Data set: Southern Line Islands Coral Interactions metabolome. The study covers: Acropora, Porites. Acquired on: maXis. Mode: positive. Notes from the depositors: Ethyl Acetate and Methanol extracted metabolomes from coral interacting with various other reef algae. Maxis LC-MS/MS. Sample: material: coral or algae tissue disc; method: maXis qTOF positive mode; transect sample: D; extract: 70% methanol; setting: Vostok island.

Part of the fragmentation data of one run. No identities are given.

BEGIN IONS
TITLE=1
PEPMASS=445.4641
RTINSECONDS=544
78.021 22
105.100 31
123.138 20
135.144 23
137.127 19
161.133 20
169.180 15
170.116 18
174.976 18
175.076 18
191.059 17
192.178 17
196.113 19
197.168 16
208.210 18
217.150 19
222.204 15
226.159 20
238.208 18
260.217 18
279.226 38
288.269 17
313.276 22
361.098 18
361.283 19
365.304 18
373.303 19
387.371 16
402.335 31
403.251 19
405.380 23
428.392 19
443.327 16
443.378 18
443.412 17
445.460 100
END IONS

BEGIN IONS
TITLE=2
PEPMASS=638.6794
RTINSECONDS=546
115.104 10
124.145 11
141.123 11
144.135 18
151.180 22
153.085 12
163.181 20
171.104 11
175.185 22
193.203 10
196.141 11
198.201 10
212.138 11
227.007 13
262.208 10
264.249 11
267.326 10
283.212 13
288.992 10
295.258 15
302.246 11
320.219 23
329.318 39
330.320 18
354.269 12
367.339 16
373.310 11
375.344 11
441.401 11
466.363 10
475.412 13
477.426 16
488.446 11
500.601 15
635.557 14
638.678 100
END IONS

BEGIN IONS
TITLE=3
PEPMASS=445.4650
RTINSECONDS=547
111.103 73
115.106 47
125.123 36
128.106 43
147.104 61
148.107 40
149.100 39
155.183 43
159.100 39
161.098 39
173.169 40
175.147 40
219.191 41
229.180 38
231.264 44
235.161 41
236.184 39
239.124 36
250.173 43
250.232 50
301.195 47
315.274 38
331.230 50
343.333 40
345.250 44
345.275 49
347.294 46
359.228 37
360.323 44
383.263 39
383.367 48
390.384 44
403.454 43
443.337 47
443.450 86
445.465 100
END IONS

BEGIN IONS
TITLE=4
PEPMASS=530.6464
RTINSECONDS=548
89.074 28
95.102 29
105.012 28
115.108 36
154.136 32
163.186 26
179.145 25
193.131 31
197.165 28
199.188 29
215.257 29
258.972 27
263.180 28
275.276 29
291.209 31
307.211 29
320.300 28
323.301 31
329.320 30
331.375 36
363.405 33
373.395 26
401.789 34
422.333 26
444.379 29
445.068 24
447.393 25
451.888 28
471.488 31
471.518 25
473.391 25
498.439 27
527.509 38
528.529 45
528.570 42
530.647 100
END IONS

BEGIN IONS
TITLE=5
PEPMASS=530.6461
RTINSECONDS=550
60.922 41
123.145 41
153.080 37
164.955 50
165.198 38
177.150 41
193.133 42
219.138 45
243.182 39
245.142 45
277.178 41
329.103 46
330.365 50
335.263 38
347.250 53
362.245 43
374.365 50
382.808 48
388.267 41
401.410 37
404.987 38
417.479 42
420.392 92
444.409 38
446.434 41
459.445 38
461.463 39
473.508 62
475.368 45
487.536 38
499.363 40
499.457 60
527.517 100
527.552 49
528.524 62
530.644 46
END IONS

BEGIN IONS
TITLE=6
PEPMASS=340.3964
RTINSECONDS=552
99.000 78
100.098 89
111.065 72
116.073 67
123.068 67
128.073 72
130.097 69
132.002 100
136.152 98
143.104 85
151.107 76
155.106 59
155.168 35
156.113 70
163.130 78
164.189 59
167.991 85
177.176 33
181.124 85
186.128 85
187.145 30
202.214 69
203.189 57
211.182 89
211.202 85
213.942 54
216.146 65
224.199 65
229.105 72
242.305 72
249.188 67
254.168 63
275.150 63
293.244 69
300.373 69
317.284 98
END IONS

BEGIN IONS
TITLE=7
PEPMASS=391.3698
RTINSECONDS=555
109.123 15
114.115 18
121.014 23
121.055 21
121.086 15
121.126 16
122.080 32
123.065 19
125.126 15
133.090 18
149.055 100
151.057 15
167.069 20
197.154 17
215.999 16
225.153 15
243.185 14
277.207 17
277.240 14
279.223 17
290.883 14
304.303 16
305.274 14
311.384 13
317.241 15
331.229 16
331.262 15
333.233 15
334.210 16
335.255 14
335.325 23
343.347 15
364.844 18
373.314 22
389.340 76
391.371 14
END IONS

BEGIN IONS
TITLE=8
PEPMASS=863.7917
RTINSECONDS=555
226.999 7
389.317 5
391.370 31
392.372 9
393.378 4
393.389 6
474.513 4
495.410 100
496.413 25
497.418 12
514.429 4
END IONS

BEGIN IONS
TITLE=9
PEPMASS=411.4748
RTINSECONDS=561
92.079 31
109.124 100
110.127 22
113.088 20
116.086 27
125.163 28
129.041 22
146.142 19
155.141 33
157.128 27
167.102 22
175.150 25
199.174 31
208.081 21
213.095 20
219.158 19
237.198 22
261.203 49
279.153 25
281.149 19
283.171 20
301.209 23
336.233 20
349.337 20
351.237 30
351.263 27
355.199 25
355.263 23
376.366 21
377.367 20
391.258 20
391.337 21
397.472 21
409.245 22
409.349 30
409.454 25
END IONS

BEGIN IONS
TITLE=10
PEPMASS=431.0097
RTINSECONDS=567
90.993 32
96.112 47
123.054 30
123.105 26
147.159 30
158.996 100
163.143 39
169.087 28
201.129 34
211.249 33
236.956 35
252.925 28
253.103 30
259.174 26
262.173 32
275.222 35
290.300 30
311.250 24
311.370 29
317.274 29
319.288 28
331.230 29
345.216 30
345.360 30
347.293 29
361.291 26
371.336 31
371.371 26
374.315 29
381.220 26
391.368 29
393.284 36
413.394 29
415.428 29
428.335 37
429.409 26
END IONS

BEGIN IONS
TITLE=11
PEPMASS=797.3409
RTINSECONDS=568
113.086 47
115.099 52
149.910 58
184.110 85
197.126 51
221.211 72
224.226 47
227.002 71
255.079 48
259.203 58
266.740 51
267.250 51
286.969 60
309.236 62
309.291 56
312.259 52
317.983 60
327.214 49
362.997 89
363.257 49
418.281 47
420.972 69
440.210 51
458.483 61
459.479 100
460.514 48
482.657 69
507.559 53
508.662 69
510.424 52
510.671 59
524.555 51
535.641 51
645.246 59
794.708 98
795.731 65
END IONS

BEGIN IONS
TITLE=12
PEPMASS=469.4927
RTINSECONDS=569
99.065 7
109.124 8
111.139 6
113.082 8
116.078 9
135.079 8
137.164 12
143.138 6
149.163 5
151.180 6
165.132 5
167.053 6
172.153 11
181.114 6
185.154 6
186.101 5
193.244 7
205.120 5
215.173 5
252.195 8
267.153 5
283.218 6
305.017 6
327.271 6
334.225 5
335.226 7
339.211 5
341.292 6
345.771 9
358.338 8
382.769 7
395.652 5
403.419 6
455.377 8
467.415 7
469.493 100
END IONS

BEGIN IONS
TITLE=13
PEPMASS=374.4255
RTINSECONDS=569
95.102 20
103.075 20
114.128 21
117.096 19
126.125 13
132.112 18
133.110 27
145.138 17
146.130 16
150.124 100
151.126 23
152.146 6
187.085 15
191.117 14
231.197 19
239.900 11
249.169 18
261.203 10
273.245 15
275.242 23
277.168 15
289.304 13
315.245 16
317.220 20
317.270 8
319.259 18
326.264 7
333.243 13
347.272 16
372.292 6
374.421 52
END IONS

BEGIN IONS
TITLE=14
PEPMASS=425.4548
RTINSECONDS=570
98.040 18
109.137 19
111.139 17
113.086 18
121.130 35
123.070 16
131.118 16
137.164 15
141.121 18
157.061 21
170.061 14
177.129 22
179.078 14
179.145 13
192.153 14
195.144 16
198.170 24
207.229 16
220.988 22
224.098 14
227.136 17
247.275 14
251.175 13
263.150 14
289.199 13
309.196 15
333.272 15
333.341 14
347.327 13
379.245 16
405.392 18
422.448 20
423.250 16
423.322 58
423.444 16
425.454 100
END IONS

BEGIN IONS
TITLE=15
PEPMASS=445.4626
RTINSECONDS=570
107.990 40
123.068 42
125.157 36
163.183 47
172.152 40
185.168 38
187.156 34
192.114 35
207.140 32
209.130 35
211.081 50
221.208 36
225.094 48
233.167 40
243.043 50
251.254 43
258.239 48
277.234 40
284.355 42
285.201 33
293.231 36
312.917 40
325.057 35
334.236 40
359.336 49
360.107 42
377.348 34
387.372 77
400.298 40
429.406 37
443.264 40
443.302 60
443.404 61
443.443 75
443.494 37
445.466 100
END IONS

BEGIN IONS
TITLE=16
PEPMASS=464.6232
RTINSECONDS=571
95.104 39
97.122 49
98.931 51
109.127 44
114.085 39
123.145 44
125.159 37
135.144 61
137.125 46
137.160 39
151.193 36
154.089 50
161.128 37
169.123 40
172.149 40
183.096 37
198.156 36
209.021 40
223.187 47
225.103 40
235.146 37
235.177 100
259.133 37
297.871 41
312.171 39
321.250 48
328.089 39
331.259 38
344.362 61
352.432 39
375.768 41
376.432 38
389.378 47
420.433 42
432.373 40
462.464 55
END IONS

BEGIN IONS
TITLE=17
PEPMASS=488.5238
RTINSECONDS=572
107.113 10
109.127 12
123.068 9
149.165 11
164.113 10
165.125 10
178.134 12
193.120 12
223.137 10
227.002 9
249.162 11
259.235 10
275.223 10
303.257 9
317.302 13
321.307 12
373.391 10
375.291 10
376.420 10
377.282 10
390.365 13
391.297 10
393.320 13
400.378 11
402.436 11
423.318 23
427.330 11
427.429 11
427.520 11
431.375 10
463.025 10
485.363 12
485.493 13
485.538 10
486.508 20
488.522 100
END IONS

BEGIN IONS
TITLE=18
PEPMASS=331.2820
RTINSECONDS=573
70.908 11
72.036 24
109.121 36
111.069 31
123.105 26
188.088 30
193.812 10
199.135 31
200.074 7
203.158 50
219.141 34
234.158 23
236.200 27
275.219 20
292.223 30
316.243 18
329.269 31
331.284 100
END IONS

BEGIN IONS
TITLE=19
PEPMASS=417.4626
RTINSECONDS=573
111.137 89
113.082 85
135.136 68
137.120 60
145.097 77
148.966 75
159.003 62
190.141 77
192.178 60
207.149 81
217.162 62
242.903 60
245.248 72
265.162 83
271.232 81
289.896 60
291.175 96
291.223 72
301.233 79
307.222 77
317.185 57
326.267 64
330.267 64
333.269 51
333.781 70
347.340 81
354.299 100
357.314 81
360.334 64
362.328 72
373.314 60
394.019 55
402.352 55
415.326 70
415.380 85
415.424 58
END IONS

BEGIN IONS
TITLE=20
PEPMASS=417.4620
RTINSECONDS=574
118.121 60
119.110 64
122.041 52
123.104 58
127.034 69
137.164 51
141.118 48
149.058 78
167.179 64
172.152 67
184.935 58
192.180 52
193.183 61
195.008 55
209.130 48
213.197 69
233.163 54
237.177 73
245.129 60
263.217 60
273.173 60
273.245 64
291.267 54
307.255 79
315.238 63
348.281 57
357.284 61
361.340 58
376.293 61
377.332 58
401.235 61
401.374 55
415.343 49
415.375 63
415.412 60
417.465 100
END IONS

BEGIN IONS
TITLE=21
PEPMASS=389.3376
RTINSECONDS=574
99.097 19
107.070 19
124.103 20
153.080 17
154.089 16
166.118 19
169.154 18
179.184 18
217.089 15
218.137 16
223.744 18
227.091 19
233.163 18
237.189 16
249.163 14
251.181 18
257.211 14
273.232 20
274.207 14
288.218 19
289.161 15
305.236 22
317.284 19
319.262 17
331.270 17
331.324 14
333.127 14
341.278 13
347.298 16
373.276 18
373.314 17
379.272 14
387.261 17
387.329 35
387.394 14
389.337 100
END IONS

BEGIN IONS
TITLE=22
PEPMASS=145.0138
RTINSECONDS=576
103.980 77
104.070 20
105.976 28
121.995 25
123.989 26
133.019 8
133.992 100
END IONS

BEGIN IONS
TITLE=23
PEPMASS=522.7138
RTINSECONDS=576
111.122 3
123.146 6
125.161 3
137.162 3
148.143 3
149.126 6
165.121 3
165.191 3
178.137 3
192.233 4
193.164 4
193.235 4
225.166 3
236.178 3
250.200 9
260.178 3
261.194 3
278.203 3
296.208 6
323.362 3
329.284 3
381.349 3
405.276 3
408.677 3
422.444 3
447.372 3
461.494 3
465.280 3
481.350 4
482.355 3
490.582 3
497.470 4
511.558 3
520.518 6
520.592 3
522.713 100
END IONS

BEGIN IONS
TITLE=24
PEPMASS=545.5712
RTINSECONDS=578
163.148 25
181.116 24
205.086 37
205.126 35
207.106 25
223.151 25
231.001 28
235.222 37
277.204 30
277.243 38
295.368 27
317.270 32
335.325 28
352.996 28
360.349 27
373.268 26
373.385 25
375.404 32
414.074 27
417.492 30
419.409 36
424.340 28
457.532 58
461.390 24
483.505 25
483.560 39
501.496 33
502.562 25
510.334 29
521.519 24
527.566 32
531.448 28
542.490 28
543.445 32
543.563 100
543.618 29
END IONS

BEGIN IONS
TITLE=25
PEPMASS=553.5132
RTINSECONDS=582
137.132 18
167.100 19
173.206 20
179.110 17
211.127 16
216.172 17
221.199 18
227.001 17
236.962 19
264.314 17
274.711 23
280.132 20
291.213 17
295.214 17
312.301 17
313.250 100
313.319 19
342.235 19
377.305 16
398.294 17
401.395 17
425.394 17
429.435 18
464.667 17
487.391 18
489.441 17
492.650 34
498.430 30
499.666 23
524.984 16
550.749 74
550.932 19
551.479 60
551.554 19
551.757 44
553.511 41
END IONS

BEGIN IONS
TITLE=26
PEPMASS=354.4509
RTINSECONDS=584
97.118 58
102.112 51
114.123 49
121.121 47
133.035 27
136.152 64
140.172 38
149.126 53
149.168 53
151.109 36
153.164 67
155.119 28
161.055 41
163.112 50
179.076 32
199.891 8
201.165 33
210.139 67
215.149 46
216.166 36
217.215 54
223.193 42
225.127 47
249.198 14
253.163 32
261.319 35
265.204 37
283.902 49
284.355 47
285.908 42
286.083 31
321.246 50
334.247 42
352.434 100
END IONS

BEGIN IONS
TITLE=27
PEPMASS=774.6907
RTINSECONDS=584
163.102 18
169.128 23
191.144 19
216.980 18
227.000 100
242.984 18
248.225 20
265.247 18
312.234 21
319.995 17
333.349 22
337.252 17
345.353 25
361.404 18
363.005 28
364.011 29
369.964 24
373.418 18
383.260 22
397.365 18
411.300 21
420.979 17
466.705 22
480.508 18
487.092 18
499.008 18
510.680 30
560.613 19
659.670 20
714.643 22
727.750 18
740.402 21
771.125 18
772.662 37
772.708 18
774.686 68
END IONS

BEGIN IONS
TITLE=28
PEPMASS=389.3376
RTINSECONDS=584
91.075 13
105.016 14
107.103 15
121.053 12
149.056 12
153.083 13
189.020 23
205.123 14
222.100 10
241.191 15
267.781 16
277.201 8
277.251 16
278.143 9
293.203 11
315.267 13
329.248 10
330.278 9
331.255 12
331.295 12
332.071 12
332.332 10
333.356 11
336.394 14
340.385 16
341.270 12
349.255 9
349.289 12
369.406 14
373.314 9
373.383 10
377.885 11
387.256 11
387.303 9
387.335 9
389.335 100
END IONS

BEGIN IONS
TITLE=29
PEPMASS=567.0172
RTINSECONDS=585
107.107 10
123.070 13
139.180 12
159.001 41
161.061 13
183.105 11
207.176 9
211.110 9
225.162 11
227.006 100
228.005 10
239.215 21
248.305 11
249.173 12
249.200 14
268.233 10
293.193 10
305.281 10
320.348 11
323.874 11
339.269 10
344.199 11
350.421 10
357.242 9
481.928 10
487.564 9
499.476 10
520.712 51
521.715 26
523.732 11
537.446 14
548.725 10
563.520 14
564.411 12
564.521 19
564.768 18
END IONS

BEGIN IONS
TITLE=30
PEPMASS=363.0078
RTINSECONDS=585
107.070 13
123.073 18
138.101 17
159.003 100
172.153 15
189.098 19
193.126 18
195.159 17
223.141 16
227.005 24
227.146 16
234.196 14
240.285 16
249.171 14
251.230 17
262.256 17
262.278 16
273.261 21
283.248 15
286.321 16
293.169 15
303.233 13
305.210 21
305.293 13
305.866 14
312.136 14
317.280 15
323.179 15
323.279 16
329.222 16
347.301 20
357.736 15
361.246 22
361.320 86
361.359 92
361.416 14
END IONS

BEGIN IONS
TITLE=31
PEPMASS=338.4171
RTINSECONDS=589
107.115 17
108.109 9
123.147 18
132.111 19
135.033 16
137.123 15
143.116 25
155.101 14
155.193 27
167.046 14
169.081 22
169.159 15
177.948 4
179.110 6
179.150 18
181.133 16
183.066 14
186.131 11
196.166 16
206.202 17
224.173 18
225.157 8
261.203 15
269.148 18
274.141 15
277.178 18
277.201 18
280.220 26
290.280 20
298.926 25
299.147 10
301.229 16
303.379 15
320.398 11
336.323 16
338.417 100
END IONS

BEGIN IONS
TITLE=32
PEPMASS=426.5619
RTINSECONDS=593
110.125 66
111.143 100
113.086 52
121.049 64
123.068 61
134.139 66
137.125 57
147.149 52
158.997 57
163.191 52
173.214 52
194.100 60
195.148 63
220.992 64
223.146 61
226.250 57
227.028 52
235.185 54
251.178 72
253.220 70
291.138 60
304.236 60
309.238 60
311.359 67
321.286 60
334.400 84
341.270 64
353.400 60
383.322 81
393.351 63
424.293 52
424.329 61
424.426 52
END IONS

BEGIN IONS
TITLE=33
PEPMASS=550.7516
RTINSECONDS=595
97.124 6
113.084 6
123.072 7
135.144 6
137.085 7
153.127 7
165.163 6
191.216 6
209.162 6
210.171 7
211.150 6
233.278 6
249.226 6
281.055 6
281.342 6
293.265 10
308.269 7
309.074 6
347.342 7
349.291 6
376.366 6
391.337 7
401.426 8
405.216 7
424.344 6
471.484 6
473.223 8
492.652 16
493.381 10
501.568 7
531.443 6
547.378 6
547.492 11
548.580 7
548.735 8
550.749 100
END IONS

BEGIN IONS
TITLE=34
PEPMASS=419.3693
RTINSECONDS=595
121.090 12
123.068 12
149.056 12
158.997 9
161.151 11
165.132 14
179.116 13
179.142 11
181.125 23
189.127 13
192.109 11
192.180 10
194.131 14
209.125 10
220.215 11
233.166 10
239.075 12
239.143 10
247.181 9
267.182 9
289.188 12
291.240 12
295.207 11
313.276 9
331.374 10
331.810 10
334.385 16
335.365 9
361.318 14
363.333 15
371.320 15
404.270 12
417.238 15
417.398 29
417.452 14
419.369 100
END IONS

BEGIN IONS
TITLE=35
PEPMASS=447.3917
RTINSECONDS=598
107.989 9
123.107 12
149.056 9
152.185 10
155.096 9
159.002 13
167.102 10
179.031 10
179.144 10
181.138 11
183.112 12
189.020 9
217.203 9
229.174 9
249.207 14
263.224 10
274.220 10
333.353 9
339.240 9
344.078 9
345.346 9
347.282 10
361.385 9
362.279 10
373.280 8
377.955 9
380.350 9
385.355 9
399.259 9
413.362 10
431.422 10
445.277 10
445.339 14
445.430 24
445.462 48
447.394 100
END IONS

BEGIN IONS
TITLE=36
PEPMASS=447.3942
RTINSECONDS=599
102.877 10
107.991 8
109.129 8
121.126 8
139.109 8
179.025 8
179.105 7
207.146 8
228.012 10
233.208 10
235.182 8
237.161 8
242.990 8
261.792 8
278.289 11
289.210 8
295.183 10
304.781 7
332.764 10
333.832 10
345.305 9
360.406 10
367.175 10
375.313 8
387.382 8
399.325 16
402.955 8
421.344 8
427.343 11
444.469 8
445.363 18
445.382 12
445.389 26
445.426 12
445.471 29
447.392 100
END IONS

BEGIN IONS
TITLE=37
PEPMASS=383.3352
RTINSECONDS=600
91.957 15
104.998 16
109.092 17
121.128 31
124.070 16
130.147 17
130.998 16
151.050 16
158.203 27
158.995 16
160.162 16
163.071 19
175.071 25
175.092 18
179.086 18
189.112 16
203.132 33
205.127 17
219.148 20
219.167 16
231.169 16
235.283 17
238.020 15
245.184 39
256.321 15
258.185 18
259.205 47
260.204 30
273.224 24
275.225 27
315.283 92
316.288 26
317.285 42
342.298 100
343.308 19
344.302 49
END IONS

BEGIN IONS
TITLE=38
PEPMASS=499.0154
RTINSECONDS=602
91.003 19
107.068 17
112.066 23
123.103 24
158.997 95
179.151 21
197.157 21
199.180 20
213.194 20
221.220 19
227.000 100
271.163 21
272.203 21
277.188 17
298.988 30
325.236 18
337.318 20
338.749 17
347.339 18
361.351 24
369.264 20
371.325 17
377.375 19
402.328 19
433.429 19
435.246 17
438.846 20
469.511 19
471.423 18
479.577 22
480.359 17
485.516 19
496.432 37
496.678 59
497.362 31
497.437 39
END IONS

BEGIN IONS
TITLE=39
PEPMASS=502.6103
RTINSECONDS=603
99.061 63
109.123 55
123.103 52
153.083 86
161.009 57
184.936 64
195.177 70
217.150 54
228.009 51
250.938 51
264.188 54
280.332 57
283.121 55
285.232 53
295.183 55
300.060 59
302.256 70
331.252 53
338.302 54
347.335 57
353.225 63
381.213 55
417.419 51
431.376 53
436.189 54
443.340 61
444.384 84
445.400 52
447.490 58
465.461 57
485.476 54
485.503 72
499.486 100
499.524 78
500.467 77
502.609 84
END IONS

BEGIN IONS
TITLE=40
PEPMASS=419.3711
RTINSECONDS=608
100.111 48
105.060 43
122.136 56
122.918 43
127.070 38
147.013 44
151.108 45
153.089 48
161.124 56
163.137 39
179.144 42
209.095 48
232.227 42
236.156 56
249.172 45
251.190 78
260.185 56
261.168 43
263.228 57
265.230 48
271.143 59
277.213 51
289.219 47
292.141 44
293.209 100
301.251 45
307.254 41
332.391 43
347.265 40
349.238 47
359.335 42
361.333 52
403.268 43
416.465 47
417.359 51
417.409 61
END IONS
